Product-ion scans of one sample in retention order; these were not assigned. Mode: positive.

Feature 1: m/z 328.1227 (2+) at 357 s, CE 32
84.045 54
84.081 31
85.051 7
86.096 100
129.102 5
132.102 26
141.066 5
169.062 13
240.563 8
240.990 13
260.197 7
262.084 6
266.062 12
274.101 11
274.598 5
283.105 9
284.065 12
288.592 6
294.053 32
295.057 6
297.105 30
297.603 13
305.117 4
305.611 15
306.110 88
306.611 20
312.064 63
313.064 7
319.119 11
319.619 5
324.030 9
328.123 20
351.044 8
352.023 6
462.103 9
480.118 12

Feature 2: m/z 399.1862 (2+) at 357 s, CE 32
56.050 18
72.081 10
74.060 90
84.045 47
84.081 12
86.097 17
87.056 9
102.055 23
110.072 28
129.102 11
133.061 31
140.071 35
155.043 18
168.065 17
185.093 21
203.103 100
204.105 7
226.080 23
231.100 58
302.782 12
325.154 8
349.224 19
359.655 8
360.144 10
390.183 11
390.673 8
399.188 28
407.234 12
421.205 10
438.237 17
453.230 10
478.264 14
550.243 17
567.278 66
568.283 12
696.310 20

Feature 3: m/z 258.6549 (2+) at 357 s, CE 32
56.050 26
58.066 7
74.060 5
82.065 6
84.045 100
84.081 39
86.097 60
100.076 7
102.055 4
104.107 40
110.059 5
125.001 5
129.102 100
130.086 4
132.102 7
155.081 6
164.900 4
173.131 4
185.094 10
213.087 6
218.871 7
222.126 7
229.118 6
229.929 4
236.641 10
240.135 47
241.134 8
243.945 4
257.115 6
258.656 27
260.197 9
266.116 5
359.193 9
371.226 17
389.239 19
403.222 4

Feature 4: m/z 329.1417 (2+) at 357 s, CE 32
58.066 8
84.045 50
84.081 28
86.097 100
87.100 15
132.102 30
167.082 9
169.061 14
169.097 10
240.997 7
259.123 11
268.060 7
268.127 12
274.605 9
283.607 8
284.065 10
285.070 6
289.110 10
291.128 17
294.053 15
295.058 12
297.607 31
298.121 28
298.622 7
306.611 71
307.111 15
311.113 40
311.616 10
312.064 30
313.067 28
314.067 8
319.621 8
320.135 55
320.642 15
351.045 6
481.121 6

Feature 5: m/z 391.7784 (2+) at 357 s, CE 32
57.070 9
70.065 38
71.085 9
72.081 88
74.633 7
84.045 9
84.081 43
86.097 38
110.072 15
112.088 15
116.070 8
129.102 100
130.087 13
130.106 7
147.113 30
149.024 93
167.033 11
171.149 58
183.149 21
197.102 6
199.144 10
201.124 9
240.131 8
260.199 7
342.243 8
355.501 6
357.248 37
456.320 9
501.550 7
584.408 20

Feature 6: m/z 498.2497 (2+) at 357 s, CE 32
69.255 7
70.066 45
72.081 22
83.061 7
84.045 49
84.081 50
86.097 62
87.055 12
88.040 11
91.054 9
101.071 15
102.055 11
103.096 8
105.067 25
106.050 10
110.072 100
120.081 13
129.102 65
130.050 9
136.077 12
181.062 10
187.108 13
201.123 10
205.864 7
216.095 8
253.788 7
410.188 8
468.748 8
493.492 22
493.745 17
493.993 14
498.250 39
546.252 10
591.626 14
592.296 18
628.620 11

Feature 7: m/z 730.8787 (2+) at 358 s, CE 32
120.081 10
129.102 14
214.127 2
216.136 2
222.122 2
225.751 1
240.136 2
253.120 2
296.120 2
302.787 1
357.216 1
447.731 1
566.254 2
590.842 1
591.329 2
604.820 5
611.325 2
664.361 3
678.360 3
678.873 3
721.867 3
730.882 100
782.413 2
892.452 3
895.510 2
1208.629 2

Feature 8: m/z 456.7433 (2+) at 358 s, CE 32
69.070 9
70.065 68
72.081 8
84.045 23
84.081 39
86.096 100
101.071 14
101.663 7
105.066 10
110.072 67
129.102 56
153.201 7
201.123 33
258.106 8
309.083 18
314.129 8
342.158 11
386.296 7
411.879 8
428.713 26
428.961 17
456.742 23
536.255 11
571.279 28
571.617 16

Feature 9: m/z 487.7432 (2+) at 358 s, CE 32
70.065 13
72.081 17
84.045 9
84.081 16
102.055 7
106.050 36
112.088 4
120.081 100
121.085 7
127.087 5
129.103 34
142.087 4
187.108 44
201.123 4
215.102 17
229.120 7
253.120 7
380.704 4
443.242 5
443.583 6
481.583 6
481.918 4
532.270 11
540.295 5
590.812 5
595.821 4
604.824 34
605.328 26
605.825 5
661.317 11
664.362 5
678.354 13
678.849 16
679.361 6
760.374 14
761.359 4

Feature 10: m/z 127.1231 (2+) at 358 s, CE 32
55.055 4
57.045 6
71.050 5
80.993 3
81.034 7
81.070 6
82.065 79
84.081 61
86.060 5
95.008 12
99.003 13
99.044 4
100.076 11
109.029 12
109.065 4
110.061 5
111.023 4
113.019 100
127.124 5
130.982 3

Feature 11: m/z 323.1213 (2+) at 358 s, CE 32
84.045 100
84.080 27
86.097 32
110.072 14
141.067 17
169.061 17
169.098 16
190.874 6
208.885 13
218.870 20
258.864 7
259.122 11
268.126 20
269.100 30
269.600 8
276.874 8
277.608 14
278.105 90
278.609 22
282.120 11
283.107 8
291.125 38
291.616 13
292.103 35
292.602 7
300.123 8
300.620 24
301.112 33
301.610 15
308.936 9
314.116 25
320.073 10
369.138 7
387.152 15
415.142 16
431.144 7

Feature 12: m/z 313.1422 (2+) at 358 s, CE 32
84.044 11
84.081 5
86.097 9
91.054 22
149.023 12
259.120 13
268.127 11
281.051 21
282.125 10
283.034 9
290.636 15
291.133 13
297.047 4
299.061 100
300.062 5

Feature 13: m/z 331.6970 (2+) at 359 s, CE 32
70.065 14
79.254 6
84.044 9
86.096 15
110.071 30
132.101 7
141.559 6
153.393 6
156.076 8
156.593 19
175.118 31
302.810 7
312.175 38
313.685 21
315.197 7
322.691 48
323.192 11
331.698 100

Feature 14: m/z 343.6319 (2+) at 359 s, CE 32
57.471 10
61.403 9
72.081 100
72.150 11
83.647 12
84.044 68
84.081 33
85.065 11
86.097 28
88.040 23
102.055 24
110.072 14
127.086 20
142.086 17
143.190 10
187.107 85
253.078 13
262.084 15
269.609 24
278.611 14
306.112 16
355.648 35

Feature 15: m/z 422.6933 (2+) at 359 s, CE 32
58.817 16
70.029 20
70.065 100
72.081 41
84.044 35
84.081 29
86.097 62
88.039 21
110.072 48
113.179 15
129.103 25
186.125 36
223.920 17
229.153 48
405.467 19
616.233 21

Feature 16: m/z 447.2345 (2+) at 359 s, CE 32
70.065 23
72.081 11
74.060 30
84.044 28
84.081 57
86.097 53
88.039 10
110.072 93
116.071 11
129.103 56
130.050 22
134.044 19
147.077 25
161.092 17
173.129 10
185.093 12
201.125 12
404.704 8
438.722 10
447.235 100
460.278 20
468.753 26

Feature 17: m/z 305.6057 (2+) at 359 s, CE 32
78.324 27
84.044 99
84.081 60
86.097 83
86.953 26
110.071 27
147.560 28
202.874 41
204.471 32
218.869 100
219.871 54
220.883 57
276.172 47
312.066 61

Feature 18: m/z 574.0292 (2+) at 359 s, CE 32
84.045 52
84.081 57
86.097 81
101.071 24
102.055 20
110.072 93
120.081 8
129.067 8
129.102 100
130.050 20
136.076 21
140.071 9
147.076 22
173.128 10
182.081 8
185.093 11
185.164 36
201.124 13
203.100 10
209.140 12
212.102 8
213.160 11
226.120 12
231.097 11
237.135 8
241.080 14
302.815 8
507.769 15
536.267 10
536.604 12
564.788 8
565.282 17
565.795 11
569.256 8
569.754 9
688.014 8

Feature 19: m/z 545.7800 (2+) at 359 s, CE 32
84.045 23
84.081 24
86.096 59
88.039 5
101.071 14
102.055 6
110.071 73
129.066 5
129.102 34
133.060 13
156.077 35
157.098 5
178.133 7
183.114 6
185.164 10
187.145 8
195.087 6
201.124 7
223.155 19
226.120 5
232.142 9
251.152 17
269.160 5
312.156 5
460.278 9
516.275 5
536.771 5
537.268 5
545.782 100
550.247 5
579.258 5
584.929 23
585.258 19
585.593 11
609.313 10
839.425 5

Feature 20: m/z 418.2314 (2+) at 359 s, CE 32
82.065 28
84.044 16
84.081 9
86.096 15
100.075 24
110.072 30
128.071 100
128.092 8
140.433 5
145.097 24
163.107 12
195.087 14
297.182 7
304.780 5
315.196 8
339.613 5
348.870 5
368.704 9
382.702 5
391.707 13
400.221 10
400.714 13
409.225 34
409.730 12
418.233 86
442.275 11
460.275 34
527.278 8
545.288 14
655.332 14
656.332 7
673.354 11

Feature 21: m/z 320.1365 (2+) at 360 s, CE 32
69.516 8
78.358 9
84.045 17
84.081 11
86.097 43
110.072 13
140.388 10
196.303 9
213.141 11
289.612 15
298.125 100
298.625 15
311.131 14
320.137 92
327.244 10

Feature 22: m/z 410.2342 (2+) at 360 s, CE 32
84.045 5
84.081 45
85.084 1
110.071 15
129.102 25
130.086 9
147.113 8
167.092 2
195.085 6
240.136 3
288.111 2
297.186 2
315.197 4
332.193 3
333.203 2
383.704 2
392.720 2
401.229 7
401.726 3
410.234 100
424.263 3
442.270 10
443.271 2
460.281 17
461.281 3
469.254 4
470.256 1
509.272 2
527.283 4
545.295 5
655.348 3
656.335 3
673.361 2
691.371 2

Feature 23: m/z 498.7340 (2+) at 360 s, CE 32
70.065 3
72.081 7
84.044 23
84.081 8
86.096 15
88.039 3
110.071 34
119.049 4
129.066 15
129.102 15
136.076 41
156.077 15
183.113 3
187.109 9
195.078 4
201.124 11
212.101 5
215.103 6
229.116 4
240.097 11
279.099 3
358.139 3
434.211 8
441.216 5
454.927 5
492.617 6
492.956 3
498.735 100
530.963 11
531.302 6
532.805 3
585.319 9
585.643 7
624.862 3
681.888 4
974.475 5

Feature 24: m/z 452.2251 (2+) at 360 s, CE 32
69.070 8
70.029 7
84.044 32
84.081 9
86.097 42
87.055 11
88.039 32
98.024 6
101.072 9
110.071 50
129.065 5
130.065 9
133.061 15
136.076 48
141.102 19
156.102 18
159.092 6
165.055 16
182.080 19
183.114 9
201.124 100
202.125 11
229.120 7
247.106 9
253.094 13
439.189 6
452.230 5
511.571 6
514.884 6
515.220 6
520.900 17
521.229 13
526.574 30
526.908 22
527.239 6
674.828 5

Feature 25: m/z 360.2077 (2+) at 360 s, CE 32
53.860 6
59.569 6
86.097 6
109.280 6
110.072 25
112.715 6
184.036 47
185.101 10
199.021 14
232.139 10
342.195 8
351.203 28
351.704 8
360.210 100
369.199 18

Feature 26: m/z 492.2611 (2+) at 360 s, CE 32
70.065 100
84.044 21
84.081 9
86.096 19
101.071 9
110.071 61
117.066 9
120.081 44
129.067 6
129.102 12
136.075 12
145.061 11
157.098 12
166.062 7
185.092 7
197.129 20
201.123 15
207.125 5
216.097 6
235.119 9
319.131 7
351.185 5
431.960 6
432.207 5
436.218 36
436.467 36
436.717 12
477.748 9
492.263 12
526.273 15
526.781 6
581.292 8
581.615 6
599.812 7
600.307 5
707.356 6

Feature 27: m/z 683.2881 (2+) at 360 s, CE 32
101.071 7
102.055 4
105.066 9
110.072 53
125.070 4
129.066 3
129.102 58
130.049 6
136.076 7
147.076 3
156.077 6
181.061 3
185.164 3
195.083 7
200.139 3
201.123 4
216.097 13
235.143 3
242.149 4
256.146 6
333.180 6
404.215 6
421.684 4
563.251 5
633.276 6
661.276 5
674.300 4
683.293 100
705.309 4
800.362 4
801.358 4
838.048 4
838.398 4
847.346 4
962.358 5
1033.421 7

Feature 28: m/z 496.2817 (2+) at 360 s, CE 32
70.065 9
72.081 27
84.045 16
84.081 18
86.097 100
88.039 7
101.071 6
106.049 4
110.072 19
120.081 11
129.102 32
130.049 6
136.076 26
147.076 7
185.164 5
199.181 70
199.222 5
200.185 6
201.122 6
208.108 4
209.093 7
226.124 12
227.175 48
235.144 6
243.148 11
263.140 4
278.112 5
326.244 6
389.206 7
486.747 4
503.256 12
520.253 4
666.321 16
694.317 4
765.389 21
766.378 4

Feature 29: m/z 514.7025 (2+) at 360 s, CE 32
72.081 100
74.060 8
84.045 58
84.081 31
86.097 75
101.071 17
102.055 22
110.071 81
112.088 8
120.081 7
129.066 12
129.102 36
130.050 14
136.076 31
147.077 12
171.149 8
185.099 10
185.166 15
187.108 32
187.146 11
201.123 11
215.103 12
241.082 7
376.651 20
397.123 7
427.179 7
441.177 16
441.672 9
450.185 10
462.696 15
463.201 8
505.697 18
506.194 7
514.707 49
532.285 7
545.616 7

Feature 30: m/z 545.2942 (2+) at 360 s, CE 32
84.045 16
84.081 26
86.096 100
101.071 16
104.053 17
105.066 11
110.071 53
129.102 46
157.098 17
169.133 7
183.113 21
185.092 10
187.144 27
195.088 15
211.108 11
216.098 7
237.090 6
294.146 12
312.155 22
365.185 7
379.233 11
397.246 9
407.229 8
545.299 8
549.914 15
550.243 12
550.574 8
578.925 7
579.256 9
584.928 89
585.257 66
585.588 41
585.916 11
776.331 6
828.360 11
828.860 9

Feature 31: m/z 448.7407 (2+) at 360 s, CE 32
70.065 10
72.081 61
74.060 12
84.044 24
84.081 27
86.096 22
88.039 5
102.055 10
110.071 100
115.660 4
129.103 22
130.085 4
136.076 5
141.100 4
159.092 4
195.087 6
195.182 4
201.122 9
213.097 15
269.122 8
286.145 5
384.217 4
404.201 5
411.224 5
448.741 49
497.179 5
531.283 5
585.307 5
630.329 4
656.391 8
684.370 9

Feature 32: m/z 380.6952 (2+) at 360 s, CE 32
53.726 3
55.055 9
66.455 4
70.065 6
72.081 100
72.218 3
80.811 3
84.081 12
102.055 11
110.072 7
146.172 4
183.113 5
201.124 31
204.696 4
229.119 17
239.151 5
254.156 5
286.382 4
302.052 4
317.186 13
380.693 7
385.223 4
433.198 5
532.276 35
661.314 13

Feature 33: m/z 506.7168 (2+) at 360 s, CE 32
72.081 8
84.044 20
84.081 20
86.096 33
102.055 8
106.050 31
110.072 29
112.088 5
120.081 100
121.085 9
129.102 30
136.076 10
141.102 6
185.094 5
197.129 8
253.119 8
290.146 10
311.157 8
347.657 13
368.669 14
442.189 7
447.246 5
491.585 7
491.924 7
497.716 9
498.209 9
506.718 48
610.822 14
611.313 8
611.821 5
623.832 9
624.330 7
632.838 13
633.330 7
684.356 5
706.366 5

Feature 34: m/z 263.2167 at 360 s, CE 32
70.065 10
116.071 100
120.081 90

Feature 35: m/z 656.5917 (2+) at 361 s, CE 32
101.071 19
105.066 10
110.072 65
120.081 8
121.028 24
126.055 23
129.102 19
132.102 15
138.054 17
144.066 14
157.097 20
167.035 17
185.092 13
186.078 17
197.044 13
197.129 23
201.124 27
204.087 13
216.099 13
235.119 9
243.135 9
274.091 41
292.100 10
319.140 10
575.288 11
575.620 14
581.288 100
581.617 98
581.949 54
582.278 14
759.385 9
779.388 15
779.885 12
822.904 23
823.401 16
823.895 8

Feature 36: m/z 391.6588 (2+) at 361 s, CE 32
57.070 5
61.776 4
62.571 4
70.065 5
71.085 8
84.080 6
86.097 13
110.072 15
149.023 100
167.034 12
201.124 14
205.170 4
291.334 4
294.087 5
707.395 5

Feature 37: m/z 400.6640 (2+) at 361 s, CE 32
69.070 9
70.065 4
82.356 3
84.044 4
84.081 11
86.096 100
87.100 6
110.071 44
116.070 5
120.082 4
129.102 7
159.092 8
167.997 3
188.073 5
212.121 3
235.086 4
253.093 15
257.138 10
285.135 23
349.123 5
367.128 5
368.119 4
457.178 3
465.129 3
482.165 4
686.251 7

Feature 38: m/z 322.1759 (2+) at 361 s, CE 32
65.333 4
67.899 4
70.065 5
84.081 6
91.054 5
110.071 100
149.096 4
155.084 4
156.077 86
159.081 5
159.114 5
167.084 4
173.096 5
185.098 9
201.129 6
202.110 9
211.927 5
218.868 6
231.139 9
247.131 6
258.101 7
275.125 88
276.128 12
279.175 7
284.662 4
293.135 19
295.162 5
297.187 15
304.169 20
304.671 6
313.173 24
313.675 9
315.197 37
322.179 28
333.205 14
442.278 6

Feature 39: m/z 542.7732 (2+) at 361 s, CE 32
84.045 26
84.081 34
86.097 50
87.055 8
101.071 9
102.055 6
110.072 60
111.075 6
112.075 23
116.071 11
120.081 6
129.068 5
129.102 54
133.061 9
136.076 8
156.077 10
185.166 12
201.125 5
209.140 6
213.161 5
268.129 7
291.132 8
369.654 6
442.275 10
443.286 6
506.293 10
519.779 5
520.290 100
520.794 23
538.271 11
538.518 9
538.768 7
542.772 45
568.755 5
609.304 5
646.973 5

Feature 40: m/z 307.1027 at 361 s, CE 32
77.969 1
116.993 1
149.069 3
158.019 6
160.035 4
216.048 33
307.103 100

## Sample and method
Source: Homo sapiens
MS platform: Thermo Q Exactive HF-X Orbitrap
Study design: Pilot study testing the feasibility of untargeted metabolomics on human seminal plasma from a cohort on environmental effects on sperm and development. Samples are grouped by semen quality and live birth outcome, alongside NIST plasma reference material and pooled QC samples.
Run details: clinical group: low semen quality; material: seminal plasma; birth outcome: Live birth; chromatography: Reversed phase; Acquity UPLC HSS T3 C18 (100 x 2.1mm, 1.8um)
Title: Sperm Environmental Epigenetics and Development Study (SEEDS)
